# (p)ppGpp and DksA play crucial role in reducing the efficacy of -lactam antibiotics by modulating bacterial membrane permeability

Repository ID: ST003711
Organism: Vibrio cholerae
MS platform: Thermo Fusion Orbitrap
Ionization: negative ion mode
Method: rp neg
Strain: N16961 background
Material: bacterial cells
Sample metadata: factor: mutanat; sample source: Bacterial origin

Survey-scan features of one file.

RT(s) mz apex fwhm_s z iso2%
552 379.0197 1.7e4 46 - -
552 605.8883 1.1e4 108 - -
554 296.9778 2.6e4 14 - -
554 399.0260 2.2e4 48 - -
554 372.9743 1.7e4 32 - -
554 295.0017 1.7e4 27 - -
554 479.0335 1.7e4 45 - -
554 435.0273 1.7e4 37 - -
554 577.0317 1.6e4 53 - -
554 178.9937 1.6e4 20 - -
554 280.9861 1.5e4 11 - -
554 411.0261 1.5e4 52 - -
554 391.0199 1.4e4 32 - -
554 799.4536 1.1e4 20 - -
556 515.0144 3.4e4 57 - -
556 453.0175 2.3e4 55 - -
556 398.9901 2.0e4 52 - -
556 425.0228 1.7e4 29 - -
556 511.0397 1.4e4 45 - -
556 327.0076 1.3e4 18 - -
556 334.9774 1.2e4 53 - -
558 545.0240 2.2e4 77 - -
558 240.9288 2.0e4 125 - -
558 310.9933 2.0e4 34 - -
558 330.9825 1.5e4 45 - -
558 463.0384 1.4e4 45 - -
558 593.0069 1.3e4 16 - -
559 294.9536 3.3e4 146 - -
559 317.0028 3.1e4 57 - -
559 363.0055 3.0e4 29 - -
559 471.0079 2.9e4 61 - -
559 397.0104 2.8e4 53 - -
559 366.9995 2.7e4 41 - -
559 377.0038 2.5e4 46 - -
559 394.8910 2.4e4 234 - -
559 480.9926 2.3e4 64 - -
559 326.9035 2.2e4 339 - -
559 588.8980 2.1e4 101 - -
559 312.9919 2.0e4 25 - -
559 308.9164 1.9e4 109 - -
559 465.0542 1.6e4 30 - -
559 359.0128 1.4e4 36 - -
559 449.0426 1.2e4 18 - -
559 99.9256 1.2e4 101 - -
559 328.9039 1.2e4 105 - -
559 483.0282 1.1e4 20 - -
559 396.8912 1.1e4 89 - -
559 443.0319 1.1e4 30 - -
561 411.0068 3.4e4 41 - -
561 533.0416 3.3e4 45 - -
561 547.0208 3.2e4 55 - -
561 290.9874 2.9e4 50 - -
561 400.9854 2.9e4 46 - -
561 357.0153 2.9e4 32 - -
561 394.9945 2.8e4 48 - -
561 497.0240 2.7e4 61 - -
561 429.0165 2.4e4 53 - -
561 445.0113 2.3e4 73 - -
561 424.9861 2.2e4 48 - -
561 381.0151 2.1e4 36 - -
561 561.0364 2.1e4 54 - -
561 486.9837 2.1e4 52 - -
561 529.0301 2.1e4 55 - -
561 467.0334 1.9e4 37 - -
561 349.0087 1.9e4 45 - -
561 515.0511 1.8e4 37 - -
561 345.0148 1.7e4 30 - -
561 448.9864 1.7e4 78 - -
561 369.0152 1.6e4 29 - -
561 454.9777 1.4e4 25 - -
561 491.0337 1.4e4 27 - -
561 308.9779 1.3e4 7 - -
561 416.9809 1.2e4 43 - -
563 321.2107 3.5e4 20 - -
563 356.9956 3.2e4 32 - -
563 392.9806 2.6e4 25 - -
563 368.9993 2.2e4 14 - -
563 409.0104 2.1e4 41 - -
563 298.9762 1.5e4 7 - -
565 459.0270 1.4e4 52 - -
567 362.9878 2.5e4 45 - -
567 344.9791 2.0e4 11 - -
568 364.9849 2.7e4 16 - -
568 401.0216 2.5e4 34 - -
568 330.9996 2.4e4 25 - -
570 547.0574 1.9e4 37 - -
572 399.0058 3.5e4 37 - -
572 447.0073 3.3e4 52 - -
572 352.9841 3.3e4 43 - -
572 481.0291 2.8e4 53 - -
572 368.9792 2.7e4 45 - -
572 443.0131 2.4e4 48 - -
572 459.0072 2.2e4 45 - -
572 407.0143 1.9e4 48 - -
572 406.9763 1.9e4 39 - -
572 543.0458 1.5e4 30 - -
572 457.0290 1.4e4 30 - -
574 579.0271 3.2e4 48 - -
574 565.0479 3.2e4 41 - -
574 518.9898 3.1e4 52 - -
574 479.0135 2.9e4 53 - -
574 444.9917 2.2e4 46 - -
574 593.0426 1.8e4 37 - -
574 421.0280 1.7e4 25 - -
574 228.9906 1.5e4 48 - -
574 474.9823 1.5e4 41 - -
574 498.9840 1.3e4 29 - -
575 419.0124 3.3e4 34 - -
575 550.9957 3.2e4 52 - -
575 497.0043 3.2e4 50 - -
575 439.0013 2.8e4 57 - -
575 511.0199 2.7e4 50 - -
575 387.0059 2.6e4 32 - -
575 439.0189 2.6e4 37 - -
575 543.0262 2.5e4 57 - -
575 427.0009 2.4e4 54 - -
575 491.0137 2.4e4 46 - -
575 603.0084 2.2e4 48 - -
575 562.9957 2.2e4 61 - -
575 545.0416 2.1e4 46 - -
575 567.0268 2.1e4 50 - -
575 406.9948 2.0e4 23 - -
575 559.0205 1.9e4 64 - -
575 461.0229 1.9e4 43 - -
575 517.0300 1.9e4 50 - -
575 395.0137 1.8e4 61 - -
575 643.0392 1.8e4 25 - -
575 413.0214 1.7e4 18 - -
575 433.0279 1.7e4 25 - -
575 525.0354 1.6e4 29 - -
575 441.0165 1.4e4 34 - -
575 549.0362 1.3e4 16 - -
575 499.0397 1.3e4 14 - -
577 597.0177 3.5e4 48 - -
577 615.0449 3.1e4 34 - -
577 514.9951 3.1e4 45 - -
577 380.9963 3.1e4 25 - -
577 613.0293 2.9e4 37 - -
577 665.0053 2.9e4 37 - -
577 577.0114 2.8e4 52 - -
577 600.9926 2.8e4 39 - -
577 647.0508 2.7e4 27 - -
577 503.0145 2.6e4 57 - -
577 513.0352 2.6e4 50 - -
577 545.0048 2.5e4 59 - -
577 475.0195 2.4e4 41 - -
577 412.9854 2.4e4 37 - -
577 485.0240 2.4e4 45 - -
577 595.0021 2.3e4 46 - -
577 507.0256 2.3e4 36 - -
577 476.9978 2.2e4 46 - -
577 438.9827 2.2e4 52 - -
577 693.0364 2.2e4 32 - -
577 501.0171 2.2e4 70 - -
577 378.9833 1.8e4 18 - -
577 493.0292 1.8e4 46 - -
577 613.0121 1.8e4 78 - -
577 336.9731 1.7e4 23 - -
577 162.8390 1.7e4 62 - -
577 489.0353 1.6e4 29 - -
577 579.0635 1.6e4 27 - -
579 531.0260 3.4e4 43 - -
579 457.0094 3.4e4 27 - -
579 647.0148 3.3e4 34 - -
579 469.0092 3.3e4 34 - -
579 493.0101 3.3e4 36 - -
579 450.9824 3.2e4 34 - -
579 413.0044 2.8e4 77 - -
579 404.9965 2.8e4 30 - -
579 348.9901 2.6e4 16 - -
579 451.0185 2.6e4 30 - -
579 476.9795 2.6e4 39 - -
579 571.0020 2.5e4 39 - -
579 679.0209 2.5e4 37 - -
579 456.9915 2.4e4 54 - -
579 697.0479 2.4e4 36 - -
579 611.0333 2.4e4 45 - -
579 478.9945 2.2e4 52 - -
579 477.0169 2.2e4 61 - -
579 635.0146 2.0e4 45 - -
579 568.9868 2.0e4 48 - -
579 509.0233 1.7e4 66 - -
579 483.0249 1.7e4 20 - -
579 536.9809 1.6e4 36 - -
579 299.9193 1.6e4 41 - -
581 561.0169 3.3e4 37 - -
581 428.9972 3.1e4 43 - -
581 449.0031 3.0e4 36 - -
581 663.0263 2.9e4 39 - -
581 521.0048 2.9e4 55 - -
581 431.0123 2.8e4 34 - -
581 414.9818 2.7e4 27 - -
581 384.9901 2.7e4 43 - -
581 323.2594 2.3e4 7 - -
581 527.0141 2.3e4 61 - -
581 677.0420 2.2e4 34 - -
581 597.0542 2.1e4 48 - -
581 645.0183 2.0e4 62 - -
581 627.0449 2.0e4 37 - -
581 530.9894 1.9e4 59 - -
